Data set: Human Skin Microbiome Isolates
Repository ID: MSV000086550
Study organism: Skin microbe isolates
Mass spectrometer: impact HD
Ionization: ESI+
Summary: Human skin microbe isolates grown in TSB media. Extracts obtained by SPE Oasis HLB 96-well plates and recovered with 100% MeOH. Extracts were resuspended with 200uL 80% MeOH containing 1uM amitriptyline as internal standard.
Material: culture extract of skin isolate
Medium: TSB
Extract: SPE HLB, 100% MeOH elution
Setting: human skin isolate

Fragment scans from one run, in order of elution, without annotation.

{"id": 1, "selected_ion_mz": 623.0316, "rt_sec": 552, "mzs": [623.0315, 540.0049, 477.9857, 558.0128, 393.9612, 475.9887, 455.9832, 413.9725, 415.9667, 331.9435, 541.0119, 351.9511, 287.9316, 289.9324, 309.9407, 457.9752, 353.9469, 333.9386, 395.9603, 125.9650, 478.9837, 226.9338, 559.0143, 371.9606], "intensities": [100, 89, 38, 37, 21, 20, 17, 15, 14, 13, 9, 6, 6, 6, 6, 6, 6, 6, 5, 5, 5, 4, 4, 4]}

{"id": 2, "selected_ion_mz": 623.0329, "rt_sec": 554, "mzs": [540.0027, 623.0317, 477.9856, 558.0157, 393.9636, 475.9896, 455.9827, 415.9660, 413.9731, 541.0060, 331.9430, 351.9509, 289.9319, 352.9372, 200.9320, 373.9580, 287.9367, 226.9348, 290.9132, 353.9486, 204.9559, 391.9661, 395.9569, 216.9050, 269.9221], "intensities": [100, 98, 39, 32, 26, 22, 18, 17, 15, 12, 10, 10, 6, 5, 5, 5, 5, 5, 5, 5, 5, 5, 5, 4, 4]}

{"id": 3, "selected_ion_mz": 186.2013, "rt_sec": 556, "mzs": [186.2018, 74.0604, 162.9724, 72.0451, 142.1351], "intensities": [100, 20, 6, 5, 4]}

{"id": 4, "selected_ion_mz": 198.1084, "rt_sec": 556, "mzs": [91.0226, 154.0493, 156.1508, 92.0258, 198.1097], "intensities": [100, 13, 12, 8, 6]}

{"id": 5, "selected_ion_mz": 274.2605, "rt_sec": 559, "mzs": [274.2605, 256.2482, 106.0570, 254.2330, 257.2539, 230.2356, 88.0422, 102.0601, 212.2187, 86.0241], "intensities": [100, 18, 14, 11, 5, 5, 5, 5, 4, 4]}

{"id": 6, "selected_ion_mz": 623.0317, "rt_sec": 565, "mzs": [540.0034, 623.0312, 477.9859, 558.0150, 393.9632, 455.9824, 475.9901, 413.9706, 415.9655, 331.9447, 541.0062, 351.9520, 289.9303, 457.9785, 329.9481, 333.9398, 291.9278, 395.9582, 353.9461, 373.9550, 290.9163, 269.9219, 559.0174, 292.9101], "intensities": [100, 83, 36, 32, 22, 21, 21, 15, 14, 14, 10, 9, 7, 6, 4, 4, 4, 4, 4, 4, 4, 4, 4, 3]}

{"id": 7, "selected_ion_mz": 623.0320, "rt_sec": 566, "mzs": [540.0040, 623.0316, 477.9864, 558.0153, 393.9643, 475.9902, 455.9829, 413.9700, 415.9672, 331.9436, 541.0079, 351.9508, 457.9794, 289.9300, 125.9650, 329.9484, 353.9481, 478.9851, 373.9552, 287.9344, 269.9236, 291.9256, 333.9397, 395.9610, 290.9149, 247.9178], "intensities": [100, 82, 38, 38, 28, 23, 21, 16, 15, 13, 9, 8, 7, 7, 6, 6, 6, 6, 5, 5, 5, 5, 4, 4, 4, 4]}

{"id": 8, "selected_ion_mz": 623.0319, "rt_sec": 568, "mzs": [540.0042, 623.0320, 477.9849, 558.0147, 475.9896, 393.9637, 455.9820, 413.9702, 415.9649, 331.9448, 351.9516, 541.0057, 457.9805, 289.9317, 269.9239, 353.9464, 287.9362, 329.9482], "intensities": [100, 86, 38, 34, 22, 21, 18, 15, 12, 11, 9, 9, 7, 5, 5, 5, 4, 4]}

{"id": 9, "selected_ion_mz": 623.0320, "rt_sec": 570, "mzs": [540.0032, 623.0316, 477.9847, 558.0150, 393.9632, 475.9887, 455.9831, 413.9708, 331.9430, 415.9677, 541.0079, 351.9522, 457.9773, 353.9461, 289.9318, 290.9162, 329.9493, 373.9548, 269.9244], "intensities": [100, 94, 37, 32, 21, 21, 17, 13, 12, 11, 9, 8, 7, 5, 5, 4, 4, 4, 4]}

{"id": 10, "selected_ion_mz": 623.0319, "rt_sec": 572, "mzs": [540.0037, 623.0312, 477.9861, 558.0148, 393.9637, 455.9823, 475.9894, 415.9676, 413.9710, 331.9413, 541.0067, 351.9516, 289.9315, 353.9475, 457.9784, 329.9481, 373.9578, 287.9367], "intensities": [100, 92, 36, 34, 22, 20, 19, 14, 12, 11, 9, 9, 7, 6, 5, 4, 4, 4]}

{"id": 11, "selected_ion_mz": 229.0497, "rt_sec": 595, "mzs": [134.9970, 124.9914, 122.9961, 136.9926, 116.9837, 209.0417, 155.0068, 173.0162, 161.0154, 104.9829, 106.9795, 181.0756, 143.0030, 98.9718, 153.0095, 130.9776, 191.0306, 100.9890, 125.0449, 130.9996, 137.0135, 148.9882, 132.9806, 98.9439, 136.9049, 116.9586, 118.9808, 149.0139, 146.9996, 112.9622], "intensities": [100, 69, 65, 41, 40, 35, 30, 27, 26, 24, 23, 17, 15, 14, 13, 9, 9, 9, 9, 8, 8, 8, 7, 6, 6, 6, 5, 4, 4, 4]}

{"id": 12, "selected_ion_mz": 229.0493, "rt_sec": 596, "mzs": [124.9912, 134.9974, 136.9938, 122.9957, 116.9849, 161.0166, 209.0409, 106.9794, 155.0069, 104.9824, 132.9818, 181.0757, 130.9743, 173.0183, 98.9439, 143.0023, 98.9720, 118.9809, 116.9608, 146.9982, 153.0098, 149.0160, 164.9607, 128.9871, 191.0319, 125.0422, 114.9702, 140.0425, 148.9892, 169.0738], "intensities": [100, 95, 77, 53, 44, 39, 39, 26, 23, 18, 18, 17, 16, 16, 15, 12, 11, 10, 10, 9, 8, 8, 7, 6, 6, 5, 5, 5, 5, 5]}

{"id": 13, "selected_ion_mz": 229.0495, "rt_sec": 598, "mzs": [134.9975, 124.9916, 122.9952, 155.0058, 136.9939, 106.9782, 161.0158, 209.0407, 104.9830, 116.9850, 173.0185, 149.0162, 181.0736, 153.0100, 132.9805, 130.9766, 148.9891, 98.9722, 143.0043, 131.0036, 118.9859, 98.9447, 86.0631, 86.9697, 112.9605, 154.9571, 96.9767], "intensities": [100, 79, 69, 56, 45, 36, 35, 34, 32, 31, 29, 25, 21, 16, 12, 11, 10, 9, 9, 9, 9, 8, 7, 7, 6, 5, 5]}

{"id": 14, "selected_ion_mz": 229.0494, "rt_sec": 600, "mzs": [134.9967, 124.9919, 136.9936, 122.9961, 209.0429, 116.9848, 161.0157, 173.0170, 155.0057, 106.9777, 104.9841, 143.0056, 181.0764, 153.0082, 98.9720, 130.9760, 132.9844, 149.0147, 86.9681, 191.0285, 148.9877, 125.0427, 131.0018, 92.9889, 142.9218, 116.9563, 150.9951, 98.9455], "intensities": [100, 76, 74, 50, 42, 35, 35, 34, 31, 24, 18, 17, 14, 14, 13, 11, 10, 9, 8, 8, 7, 6, 6, 6, 6, 5, 5, 5]}

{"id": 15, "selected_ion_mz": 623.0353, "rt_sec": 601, "mzs": [540.0068, 623.0357, 477.9880, 558.0182, 393.9660, 475.9927, 455.9853, 413.9732, 415.9692, 331.9461, 541.0103, 351.9534, 289.9331, 457.9821, 353.9489, 269.9243, 373.9585, 290.9161, 287.9373, 395.9613, 125.9652, 329.9507], "intensities": [100, 92, 43, 33, 24, 22, 21, 15, 14, 13, 10, 9, 7, 6, 5, 5, 5, 5, 5, 4, 4, 4]}
